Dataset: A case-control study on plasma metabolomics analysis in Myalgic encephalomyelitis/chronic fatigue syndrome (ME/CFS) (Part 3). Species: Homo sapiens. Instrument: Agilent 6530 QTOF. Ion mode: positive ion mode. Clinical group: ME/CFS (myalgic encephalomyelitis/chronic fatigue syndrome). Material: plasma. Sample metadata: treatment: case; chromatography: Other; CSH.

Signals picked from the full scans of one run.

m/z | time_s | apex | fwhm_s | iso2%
269.253 | 555 | 3.3e3 | 8 | -
200.074 | 555 | 2.8e3 | 8 | -
209.239 | 555 | 2.3e3 | 4 | -
450.358 | 555 | 2.3e3 | 5 | -
919.755 | 556 | 6.9e3 | 10 | -
886.768 | 556 | 3.5e3 | 3 | -
153.138 | 556 | 3.5e3 | 6 | -
381.287 | 556 | 2.5e3 | 4 | -
411.184 | 556 | 2.3e3 | 11 | -
926.814 | 557 | 5.2e3 | 8 | 40
138.127 | 557 | 4.6e3 | 9 | -
199.172 | 557 | 3.2e3 | 31 | -
847.679 | 557 | 2.9e3 | 8 | -
1129.315 | 557 | 2.2e3 | 6 | 56
151.097 | 557 | 2.3e3 | 6 | -
302.145 | 558 | 3.8e3 | 16 | -
550.628 | 558 | 3.1e3 | 17 | -
150.027 | 558 | 2.5e3 | 18 | -
778.654 | 558 | 2.8e3 | 2 | -
411.182 | 558 | 2.5e3 | 5 | -
938.813 | 559 | 8.6e3 | 16 | -
228.103 | 559 | 4.8e3 | 4 | -
136.067 | 559 | 2.9e3 | 5 | -
283.263 | 559 | 2.7e3 | 23 | -
873.696 | 559 | 2.7e3 | 18 | -
502.824 | 559 | 2.6e3 | 12 | -
886.751 | 560 | 5.5e3 | 9 | -
953.832 | 560 | 4.4e3 | 14 | -
871.742 | 560 | 2.6e3 | 10 | -
924.016 | 560 | 3.5e3 | 19 | -
258.098 | 561 | 4.2e3 | 5 | -
300.286 | 561 | 3.7e3 | 5 | -
138.124 | 562 | 4.1e3 | 9 | -
592.953 | 562 | 3.2e3 | 38 | -
560.949 | 562 | 2.5e3 | 37 | -
912.776 | 562 | 6.4e3 | 6 | -
952.827 | 562 | 6.4e3 | 15 | -
195.120 | 562 | 3.2e3 | 2 | -
381.285 | 563 | 3.0e3 | 4 | -
978.846 | 563 | 9.3e3 | 6 | 31
907.729 | 563 | 4.8e3 | 6 | 36
269.250 | 563 | 3.1e3 | 10 | -
300.282 | 563 | 3.0e3 | 4 | -
159.030 | 563 | 2.7e3 | 8 | -
454.231 | 563 | 2.3e3 | 11 | -
440.212 | 564 | 5.8e3 | 5 | -
899.713 | 564 | 4.7e3 | 6 | -
913.780 | 564 | 4.7e3 | 7 | -
230.139 | 564 | 3.1e3 | 18 | -
250.990 | 564 | 2.6e3 | 3 | -
873.706 | 564 | 2.6e3 | 5 | -
936.791 | 564 | 4.3e3 | 6 | -
165.114 | 564 | 3.2e3 | 10 | -
352.107 | 564 | 2.9e3 | 20 | -
323.194 | 564 | 2.7e3 | 4 | -
885.683 | 564 | 2.2e3 | 4 | -
950.800 | 565 | 8.0e3 | 6 | -
252.226 | 565 | 3.6e3 | 39 | -
480.398 | 565 | 3.1e3 | 11 | -
863.695 | 565 | 4.5e3 | 5 | -
830.722 | 566 | 3.1e3 | 11 | -
136.070 | 567 | 3.0e3 | 6 | -
450.358 | 567 | 2.3e3 | 9 | -
752.564 | 567 | 2.5e3 | 46 | -
200.074 | 567 | 2.4e3 | 5 | -
944.769 | 568 | 7.0e3 | 8 | -
740.675 | 568 | 3.5e3 | 6 | -
768.686 | 568 | 2.3e3 | 8 | -
440.216 | 569 | 5.8e3 | 16 | -
254.244 | 569 | 2.8e3 | 6 | -
254.822 | 569 | 2.9e3 | 9 | -
924.783 | 569 | 2.8e3 | 9 | -
242.125 | 569 | 2.7e3 | 5 | -
508.863 | 569 | 2.2e3 | 3 | -
188.058 | 570 | 4.7e3 | 6 | -
200.076 | 570 | 2.3e3 | 20 | -
766.689 | 570 | 8.2e3 | 7 | -
138.126 | 570 | 4.0e3 | 10 | -
467.247 | 570 | 2.3e3 | 14 | -
236.167 | 571 | 5.6e3 | 36 | -
836.765 | 571 | 4.5e3 | 8 | -
850.778 | 571 | 2.9e3 | 7 | -
606.973 | 571 | 2.8e3 | 48 | -
156.114 | 571 | 7.6e3 | 45 | -
275.275 | 571 | 3.9e3 | 3 | -
381.282 | 571 | 3.2e3 | 8 | -
269.249 | 572 | 2.9e3 | 14 | -
250.987 | 572 | 2.7e3 | 9 | -
197.177 | 572 | 8.8e3 | 239 | -
238.212 | 572 | 4.0e3 | 4 | -
797.666 | 572 | 2.8e3 | 5 | -
256.818 | 572 | 2.7e3 | 3 | -
843.719 | 572 | 2.3e3 | 4 | -
242.224 | 573 | 5.4e3 | 19 | -
834.755 | 573 | 3.0e3 | 5 | -
912.790 | 573 | 2.4e3 | 4 | -
300.146 | 573 | 5.7e3 | 57 | -
848.763 | 573 | 3.4e3 | 5 | -
716.617 | 573 | 2.9e3 | 6 | -
856.738 | 574 | 6.2e3 | 9 | -
390.282 | 574 | 2.4e3 | 35 | -
368.420 | 574 | 2.3e3 | 7 | -
874.782 | 574 | 5.6e3 | 11 | -
860.767 | 575 | 5.3e3 | 6 | -
882.751 | 575 | 3.5e3 | 9 | -
205.185 | 575 | 2.9e3 | 21 | -
778.630 | 575 | 2.9e3 | 6 | -
275.278 | 575 | 2.6e3 | 6 | -
545.930 | 575 | 2.4e3 | 12 | -
883.753 | 575 | 2.4e3 | 15 | -
524.884 | 575 | 2.4e3 | 17 | -
878.804 | 575 | 2.3e3 | 7 | -
874.776 | 575 | 5.1e3 | 4 | -
136.064 | 575 | 3.7e3 | 14 | -
196.864 | 575 | 2.5e3 | 14 | -
258.097 | 576 | 2.4e3 | 3 | -
823.679 | 576 | 8.1e3 | 6 | -
890.806 | 576 | 6.8e3 | 7 | -
904.820 | 576 | 4.9e3 | 7 | -
662.584 | 576 | 3.0e3 | 8 | -
748.038 | 576 | 2.9e3 | 42 | -
1006.865 | 576 | 2.6e3 | 8 | -
352.109 | 576 | 2.5e3 | 9 | -
508.865 | 576 | 2.3e3 | 13 | -
238.208 | 577 | 2.6e3 | 4 | -
314.779 | 577 | 2.5e3 | 9 | -
887.786 | 578 | 4.2e3 | 7 | -
228.106 | 578 | 3.9e3 | 6 | -
1004.862 | 578 | 7.5e3 | 6 | -
965.833 | 578 | 5.4e3 | 14 | -
925.729 | 578 | 4.8e3 | 7 | -
206.090 | 578 | 4.3e3 | 19 | -
979.850 | 578 | 3.8e3 | 13 | -
302.147 | 578 | 3.5e3 | 11 | -
971.787 | 578 | 2.6e3 | 6 | -
752.561 | 578 | 2.6e3 | 7 | -
370.348 | 578 | 2.3e3 | 5 | -
544.925 | 578 | 2.3e3 | 5 | -
242.223 | 579 | 4.0e3 | 8 | -
970.785 | 579 | 2.2e3 | 5 | -
195.123 | 580 | 4.8e3 | 18 | -
536.910 | 580 | 2.4e3 | 7 | -
886.782 | 580 | 7.7e3 | 8 | -
258.101 | 580 | 3.0e3 | 2 | -
865.673 | 580 | 2.8e3 | 5 | -
917.817 | 581 | 3.6e3 | 10 | -
754.696 | 581 | 2.3e3 | 10 | -
188.055 | 581 | 5.7e3 | 40 | -
178.119 | 581 | 2.7e3 | 6 | -
393.287 | 581 | 2.7e3 | 6 | -
125.987 | 582 | 2.4e3 | 9 | -
716.620 | 583 | 5.6e3 | 6 | -
520.884 | 583 | 5.0e3 | 47 | -
300.287 | 583 | 4.0e3 | 36 | -
745.668 | 583 | 3.8e3 | 7 | -
303.310 | 583 | 3.3e3 | 6 | -
533.905 | 583 | 2.9e3 | 28 | -
892.685 | 583 | 2.5e3 | 6 | -
927.815 | 583 | 8.7e3 | 10 | -
913.801 | 583 | 7.1e3 | 11 | -
730.649 | 583 | 5.5e3 | 6 | -
694.563 | 583 | 4.5e3 | 6 | -
242.123 | 583 | 3.0e3 | 8 | -
780.699 | 583 | 2.9e3 | 6 | -
249.253 | 583 | 2.2e3 | 6 | -
228.107 | 584 | 4.3e3 | 6 | -
808.748 | 584 | 4.3e3 | 7 | -
254.242 | 584 | 3.8e3 | 39 | -
887.779 | 584 | 3.2e3 | 1 | -
889.783 | 584 | 5.2e3 | 6 | -
891.685 | 584 | 3.2e3 | 11 | -
165.113 | 584 | 2.5e3 | 27 | -
908.760 | 584 | 2.4e3 | 5 | -
862.763 | 584 | 2.3e3 | 12 | -
242.119 | 584 | 2.2e3 | 4 | -
693.558 | 585 | 8.8e3 | 6 | -
731.648 | 585 | 3.6e3 | 8 | -
744.663 | 585 | 5.2e3 | 8 | -
194.118 | 585 | 3.9e3 | 25 | -
252.224 | 585 | 2.7e3 | 3 | -
159.029 | 585 | 2.4e3 | 8 | -
911.783 | 585 | 2.4e3 | 8 | -
493.409 | 586 | 6.9e3 | 6 | -
303.306 | 586 | 3.3e3 | 7 | -
882.756 | 586 | 2.6e3 | 9 | -
959.686 | 586 | 2.3e3 | 5 | -
269.252 | 586 | 2.3e3 | 4 | -
953.833 | 587 | 6.9e3 | 9 | -
806.722 | 587 | 5.6e3 | 9 | -
242.122 | 587 | 3.6e3 | 7 | -
908.772 | 587 | 3.4e3 | 7 | -
890.804 | 587 | 3.2e3 | 6 | -
958.844 | 587 | 3.2e3 | 6 | -
938.813 | 587 | 8.7e3 | 8 | -
381.281 | 587 | 3.5e3 | 14 | -
199.171 | 588 | 3.2e3 | 13 | -
952.829 | 588 | 9.7e3 | 9 | -
252.226 | 588 | 3.5e3 | 19 | -
984.863 | 588 | 2.8e3 | 6 | -
381.287 | 588 | 2.8e3 | 7 | -
1005.867 | 589 | 4.4e3 | 7 | -
917.701 | 589 | 2.9e3 | 7 | -
983.873 | 589 | 2.8e3 | 11 | -
918.833 | 589 | 2.2e3 | 4 | -
440.218 | 589 | 3.8e3 | 15 | -
1017.866 | 589 | 2.7e3 | 9 | -
974.803 | 589 | 2.2e3 | 8 | -
903.809 | 590 | 5.7e3 | 5 | -
242.226 | 590 | 4.4e3 | 4 | -
344.233 | 590 | 2.5e3 | 6 | -
236.166 | 590 | 4.8e3 | 19 | -
275.274 | 590 | 2.9e3 | 14 | -
338.094 | 591 | 4.4e3 | 5 | -
1030.874 | 591 | 2.7e3 | 6 | -
338.091 | 591 | 4.1e3 | 15 | -
1016.861 | 591 | 3.3e3 | 8 | -
972.811 | 591 | 3.1e3 | 10 | -
205.188 | 591 | 2.7e3 | 7 | -
242.224 | 592 | 5.2e3 | 18 | -
228.105 | 592 | 4.5e3 | 20 | -
778.646 | 592 | 2.4e3 | 4 | -
876.726 | 592 | 5.2e3 | 3 | -
303.306 | 592 | 3.7e3 | 29 | -
199.175 | 592 | 2.8e3 | 4 | -
720.577 | 593 | 5.0e3 | 5 | -
196.864 | 593 | 2.7e3 | 8 | -
785.698 | 593 | 8.5e3 | 6 | -
863.721 | 593 | 3.9e3 | 6 | -
758.666 | 593 | 2.3e3 | 5 | -
943.845 | 594 | 7.7e3 | 16 | -
560.952 | 594 | 2.5e3 | 11 | -
771.677 | 594 | 3.8e3 | 4 | -
719.572 | 595 | 9.3e3 | 6 | -
770.682 | 595 | 6.6e3 | 6 | -
756.666 | 595 | 5.9e3 | 6 | -
757.667 | 595 | 4.7e3 | 6 | -
256.821 | 595 | 3.4e3 | 31 | -
178.120 | 595 | 2.8e3 | 6 | -
924.016 | 595 | 3.8e3 | 2 | -
368.269 | 595 | 2.5e3 | 9 | -
741.627 | 596 | 7.4e3 | 6 | -
786.697 | 596 | 3.3e3 | 6 | -
800.710 | 596 | 4.1e3 | 5 | -
852.793 | 596 | 3.7e3 | 2 | -
426.200 | 596 | 3.7e3 | 6 | -
281.165 | 596 | 2.9e3 | 15 | -
255.236 | 597 | 7.3e3 | 21 | -
138.906 | 597 | 3.7e3 | 7 | -
550.628 | 597 | 3.6e3 | 27 | -
200.073 | 597 | 3.6e3 | 5 | -
254.823 | 597 | 3.3e3 | 32 | -
198.179 | 597 | 2.5e3 | 9 | -
178.123 | 597 | 2.4e3 | 3 | -
772.681 | 597 | 2.3e3 | 7 | -
769.709 | 597 | 5.1e3 | 6 | -
140.903 | 597 | 2.6e3 | 11 | -
853.807 | 597 | 2.5e3 | 4 | -
1009.886 | 597 | 2.3e3 | 6 | -
880.818 | 598 | 3.1e3 | 6 | -
838.784 | 598 | 6.6e3 | 7 | -
836.766 | 598 | 3.2e3 | 6 | -
302.144 | 598 | 3.1e3 | 18 | -
508.866 | 598 | 2.5e3 | 11 | -
390.286 | 598 | 2.4e3 | 9 | -
889.747 | 598 | 2.3e3 | 6 | -
768.706 | 599 | 8.8e3 | 6 | -
720.661 | 599 | 8.2e3 | 6 | -
978.845 | 599 | 5.5e3 | 8 | -
230.140 | 599 | 3.3e3 | 25 | -
706.649 | 599 | 7.7e3 | 6 | 25
964.826 | 599 | 5.8e3 | 6 | -
1032.890 | 599 | 2.3e3 | 8 | -
670.560 | 600 | 7.4e3 | 7 | -
1018.877 | 600 | 4.5e3 | 7 | 37
685.531 | 600 | 2.7e3 | 4 | -
692.619 | 600 | 5.1e3 | 6 | -
979.849 | 600 | 4.3e3 | 7 | -
269.247 | 600 | 2.4e3 | 3 | -
862.780 | 601 | 7.5e3 | 8 | -
827.707 | 601 | 4.1e3 | 7 | -
778.603 | 601 | 2.6e3 | 7 | -
824.761 | 601 | 2.4e3 | 9 | -
592.950 | 601 | 2.4e3 | 10 | -
974.808 | 601 | 2.2e3 | 4 | -
440.213 | 602 | 2.5e3 | 5 | -
861.770 | 602 | 2.5e3 | 9 | -
912.667 | 602 | 2.5e3 | 5 | -
188.055 | 603 | 4.9e3 | 27 | -
920.844 | 603 | 2.6e3 | 4 | -
861.761 | 603 | 2.3e3 | 7 | -
867.685 | 603 | 6.3e3 | 7 | -
134.101 | 603 | 2.6e3 | 14 | -
159.030 | 603 | 2.4e3 | 9 | -
178.122 | 603 | 2.3e3 | 3 | -
863.788 | 604 | 3.2e3 | 3 | -
494.405 | 604 | 2.3e3 | 5 | -
909.668 | 604 | 4.4e3 | 5 | 67
1680.427 | 604 | 3.9e3 | 5 | 84
138.907 | 604 | 3.4e3 | 7 | -
933.853 | 605 | 5.5e3 | 7 | -
275.276 | 605 | 3.0e3 | 17 | -
254.239 | 606 | 2.2e3 | 6 | -
959.872 | 606 | 9.2e3 | 6 | -
911.779 | 606 | 4.0e3 | 3 | -
937.686 | 607 | 5.5e3 | 7 | -
924.009 | 608 | 3.8e3 | 12 | -
913.795 | 608 | 9.1e3 | 6 | -
393.288 | 608 | 4.3e3 | 7 | -
985.885 | 608 | 3.8e3 | 9 | -
1053.596 | 608 | 3.3e3 | 4 | -
975.812 | 609 | 4.7e3 | 10 | -
136.065 | 609 | 4.2e3 | 17 | -
936.788 | 609 | 3.8e3 | 4 | -
960.867 | 609 | 3.1e3 | 9 | -
1051.596 | 609 | 2.8e3 | 6 | -
935.684 | 609 | 8.6e3 | 7 | -
939.806 | 609 | 4.1e3 | 6 | -
972.851 | 609 | 3.7e3 | 6 | -
963.706 | 610 | 4.8e3 | 5 | -
782.724 | 610 | 4.3e3 | 6 | -
381.286 | 610 | 4.2e3 | 30 | -
368.269 | 610 | 3.3e3 | 17 | -
993.642 | 610 | 2.7e3 | 5 | 98
464.372 | 610 | 6.3e3 | 22 | -
919.716 | 610 | 4.6e3 | 6 | 44
242.120 | 610 | 4.5e3 | 10 | -
228.103 | 610 | 4.0e3 | 9 | -
961.699 | 611 | 4.4e3 | 8 | -
976.814 | 611 | 3.2e3 | 13 | -
664.465 | 611 | 2.6e3 | 5 | -
258.096 | 611 | 2.5e3 | 9 | -
506.418 | 611 | 2.3e3 | 4 | -
219.205 | 611 | 2.2e3 | 8 | -
300.290 | 611 | 3.7e3 | 4 | -
1368.150 | 612 | 4.7e3 | 5 | 56
974.820 | 612 | 4.3e3 | 8 | -
912.783 | 612 | 3.7e3 | 8 | -
236.170 | 612 | 3.0e3 | 3 | -
305.245 | 612 | 3.0e3 | 5 | -
281.163 | 612 | 2.4e3 | 11 | -
494.413 | 612 | 2.3e3 | 5 | -
135.086 | 612 | 6.1e3 | 6 | -
711.545 | 612 | 4.3e3 | 7 | -
752.564 | 612 | 3.1e3 | 69 | -
1019.879 | 612 | 3.0e3 | 9 | -
967.849 | 612 | 2.6e3 | 4 | -
837.765 | 612 | 2.5e3 | 6 | -
732.663 | 613 | 8.8e3 | 5 | 19
840.711 | 613 | 2.8e3 | 8 | -
778.593 | 613 | 2.8e3 | 45 | -
746.678 | 614 | 8.8e3 | 5 | -
188.056 | 614 | 4.9e3 | 13 | -
165.112 | 614 | 3.8e3 | 4 | -
1007.880 | 614 | 3.4e3 | 7 | -
230.141 | 614 | 3.3e3 | 14 | -
136.068 | 614 | 3.0e3 | 5 | -
390.285 | 614 | 2.4e3 | 12 | -
748.697 | 614 | 2.3e3 | 3 | -
893.822 | 614 | 2.3e3 | 5 | -
551.632 | 614 | 2.3e3 | 11 | -
562.950 | 614 | 6.7e3 | 80 | -
1018.879 | 614 | 3.0e3 | 13 | -
849.756 | 614 | 2.5e3 | 3 | -
919.849 | 615 | 8.0e3 | 8 | -
839.710 | 615 | 6.3e3 | 6 | -
906.833 | 615 | 5.5e3 | 7 | -
267.254 | 615 | 5.1e3 | 16 | -
254.242 | 615 | 3.5e3 | 6 | -
159.031 | 615 | 2.7e3 | 4 | -
766.578 | 615 | 2.4e3 | 14 | -
863.779 | 616 | 6.6e3 | 7 | -
302.146 | 616 | 3.2e3 | 18 | -
933.853 | 616 | 3.6e3 | 5 | -
920.851 | 616 | 3.5e3 | 8 | -
269.250 | 617 | 2.5e3 | 5 | -
254.243 | 617 | 3.8e3 | 8 | -
440.216 | 618 | 4.1e3 | 6 | -
550.626 | 618 | 3.2e3 | 50 | -
272.259 | 618 | 2.6e3 | 7 | -
134.101 | 618 | 2.4e3 | 9 | -
946.869 | 618 | 8.2e3 | 5 | -
695.145 | 618 | 5.1e3 | 64 | -
242.223 | 618 | 3.8e3 | 4 | -
426.200 | 618 | 3.6e3 | 10 | -
606.972 | 618 | 3.0e3 | 12 | -
533.905 | 618 | 2.9e3 | 11 | -
256.819 | 618 | 2.8e3 | 9 | -
254.821 | 618 | 2.6e3 | 17 | -
252.227 | 618 | 2.3e3 | 9 | -
187.059 | 619 | 7.2e3 | 10 | -
566.944 | 619 | 4.4e3 | 66 | -
972.881 | 619 | 4.3e3 | 5 | -
199.173 | 619 | 3.4e3 | 10 | -
592.950 | 619 | 2.9e3 | 17 | -
200.075 | 619 | 2.2e3 | 4 | -
548.928 | 619 | 3.4e3 | 17 | -
303.309 | 619 | 3.0e3 | 4 | -
167.153 | 619 | 2.5e3 | 5 | -
1035.903 | 619 | 2.4e3 | 4 | -
682.647 | 620 | 5.4e3 | 3 | -
